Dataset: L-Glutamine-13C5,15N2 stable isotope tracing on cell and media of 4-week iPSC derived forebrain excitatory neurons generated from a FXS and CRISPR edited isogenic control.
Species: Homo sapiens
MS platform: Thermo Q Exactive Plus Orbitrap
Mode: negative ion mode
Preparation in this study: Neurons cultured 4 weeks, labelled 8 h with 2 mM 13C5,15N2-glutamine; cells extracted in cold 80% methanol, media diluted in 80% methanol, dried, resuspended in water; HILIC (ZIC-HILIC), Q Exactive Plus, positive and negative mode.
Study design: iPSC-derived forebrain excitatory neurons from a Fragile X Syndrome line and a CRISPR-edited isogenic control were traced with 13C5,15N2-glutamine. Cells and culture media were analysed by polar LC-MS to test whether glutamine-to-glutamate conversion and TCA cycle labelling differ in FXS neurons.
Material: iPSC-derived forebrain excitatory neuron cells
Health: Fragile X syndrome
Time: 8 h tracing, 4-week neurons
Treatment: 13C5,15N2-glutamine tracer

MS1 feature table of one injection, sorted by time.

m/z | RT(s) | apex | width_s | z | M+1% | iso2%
685.247 | 398 | 4.8e5 | 9 | 1 | 34 | 8
378.097 | 400 | 2.9e5 | 10 | 1 | 15 | 25
169.097 | 400 | 2.4e5 | 78 | - | - | -
119.072 | 400 | 2.0e5 | 14 | - | - | -
580.219 | 400 | 7.8e5 | 11 | 1 | 25 | 5
563.229 | 400 | 2.4e5 | 11 | 1 | 31 | 5
335.100 | 400 | 1.5e5 | 13 | - | - | -
545.176 | 401 | 8.4e5 | 11 | 1 | 27 | 5
208.993 | 401 | 4.1e5 | 13 | - | - | -
286.971 | 401 | 2.2e5 | 11 | - | - | -
294.099 | 401 | 2.0e5 | 10 | 1 | 18 | -
472.230 | 401 | 1.9e5 | 11 | 1 | 23 | -
224.093 | 401 | 1.5e5 | 10 | - | - | -
304.981 | 401 | 1.4e5 | 12 | - | - | -
123.978 | 401 | 1.2e5 | 58 | - | - | -
262.039 | 401 | 1.0e5 | 13 | - | - | -
561.150 | 401 | 9.5e4 | 11 | 1 | 34 | -
282.099 | 401 | 2.0e5 | 13 | 1 | 15 | -
403.172 | 401 | 1.4e5 | 10 | 1 | 21 | -
406.119 | 401 | 1.3e5 | 11 | 1 | 19 | -
222.077 | 401 | 1.2e5 | 13 | 1 | 7 | -
115.075 | 402 | 4.5e5 | 53 | - | - | -
324.109 | 402 | 1.1e5 | 11 | 1 | 32 | -
264.088 | 402 | 1.1e5 | 10 | 1 | 9 | -
523.194 | 402 | 1.1e5 | 10 | 1 | 38 | -
139.006 | 402 | 1.0e5 | 19 | - | - | -
163.039 | 404 | 6.4e5 | 14 | 1 | 8 | -
186.086 | 404 | 5.0e5 | 13 | - | - | -
119.049 | 404 | 4.5e5 | 11 | - | - | -
311.169 | 404 | 3.8e5 | 78 | - | - | -
149.044 | 404 | 2.0e5 | 16 | - | - | -
207.996 | 404 | 1.1e5 | 13 | - | - | -
109.028 | 404 | 1.1e5 | 11 | - | - | -
329.030 | 404 | 1.0e5 | 13 | - | - | -
108.020 | 404 | 9.6e4 | 6 | - | - | -
361.141 | 404 | 3.1e5 | 9 | 1 | 33 | -
292.141 | 404 | 1.1e5 | 16 | 1 | 9 | -
93.033 | 405 | 7.1e5 | 86 | - | - | -
586.180 | 405 | 3.8e5 | 11 | 1 | 35 | 6
265.148 | 405 | 2.1e5 | 52 | - | - | -
181.063 | 405 | 1.9e5 | 14 | - | - | -
154.061 | 405 | 1.8e5 | 22 | - | - | -
564.184 | 405 | 1.7e5 | 10 | 1 | 43 | 18
134.060 | 405 | 1.5e5 | 26 | - | - | -
140.071 | 405 | 1.5e5 | 50 | - | - | -
522.183 | 405 | 1.4e5 | 14 | - | - | -
432.009 | 405 | 1.4e5 | 16 | 1 | 31 | -
596.214 | 405 | 1.2e5 | 10 | 1 | 25 | -
107.049 | 405 | 1.2e5 | 22 | - | - | -
336.899 | 405 | 1.1e5 | 13 | 1 | 25 | 22
413.999 | 405 | 9.8e4 | 11 | - | - | -
377.136 | 405 | 9.4e4 | 9 | 1 | 28 | -
150.055 | 405 | 8.8e4 | 39 | - | - | -
172.992 | 405 | 8.8e4 | 13 | - | - | -
399.097 | 406 | 6.8e5 | 11 | 1 | 17 | -
391.155 | 406 | 5.4e5 | 13 | 1 | 18 | 5
440.148 | 406 | 2.1e5 | 17 | - | - | -
121.028 | 407 | 4.2e5 | 66 | - | - | -
194.082 | 407 | 1.8e5 | 11 | - | - | -
79.956 | 407 | 1.5e5 | 10 | - | - | -
179.988 | 407 | 1.2e5 | 9 | - | - | -
389.143 | 407 | 1.2e5 | 13 | - | - | -
103.998 | 407 | 1.0e5 | 113 | - | - | -
406.903 | 407 | 8.9e4 | 22 | 1 | 28 | -
265.044 | 407 | 2.6e5 | 14 | - | - | -
594.211 | 407 | 9.9e4 | 16 | 1 | 30 | -
135.044 | 408 | 6.2e5 | 39 | 1 | 11 | -
232.925 | 408 | 3.1e5 | 53 | - | - | -
297.153 | 408 | 1.6e5 | 60 | - | - | -
135.011 | 408 | 9.2e4 | 55 | - | - | -
142.981 | 408 | 8.9e4 | 56 | - | - | -
405.104 | 408 | 3.5e5 | 16 | 1 | 19 | 3
456.143 | 408 | 2.4e5 | 9 | 1 | 19 | 8
421.079 | 408 | 8.9e4 | 20 | 1 | 26 | -
106.980 | 410 | 3.6e5 | 24 | - | - | -
221.104 | 410 | 1.6e5 | 55 | - | - | -
214.072 | 411 | 2.8e5 | 10 | - | - | -
218.022 | 411 | 1.0e5 | 23 | - | - | -
312.110 | 412 | 1.5e5 | 11 | - | - | -
154.946 | 414 | 6.6e5 | 23 | - | - | -
146.045 | 414 | 1.0e5 | 17 | - | - | -
137.986 | 414 | 1.0e5 | 13 | - | - | -
242.041 | 415 | 2.5e5 | 12 | - | - | -
90.970 | 415 | 1.1e5 | 86 | - | - | -
308.013 | 415 | 1.0e5 | 10 | 1 | 6 | -
190.071 | 420 | 3.2e5 | 13 | - | - | -
120.065 | 420 | 2.2e5 | 16 | - | - | -
162.959 | 420 | 1.6e5 | 14 | - | - | -
166.053 | 421 | 8.4e5 | 23 | - | - | -
254.104 | 421 | 6.0e5 | 10 | 1 | 5 | 1
152.072 | 421 | 2.1e5 | 12 | - | - | -
118.050 | 421 | 1.5e5 | 17 | - | - | -
159.040 | 421 | 1.0e5 | 12 | - | - | -
79.956 | 421 | 9.3e4 | 17 | - | - | -
91.029 | 423 | 3.5e5 | 4 | - | - | -
113.023 | 423 | 3.3e5 | 89 | - | - | -
222.098 | 423 | 1.2e5 | 13 | - | - | -
367.105 | 424 | 1.3e5 | 7 | 1 | 16 | -
296.102 | 425 | 6.7e5 | 10 | 1 | 7 | 1
216.087 | 425 | 9.9e4 | 26 | - | - | -
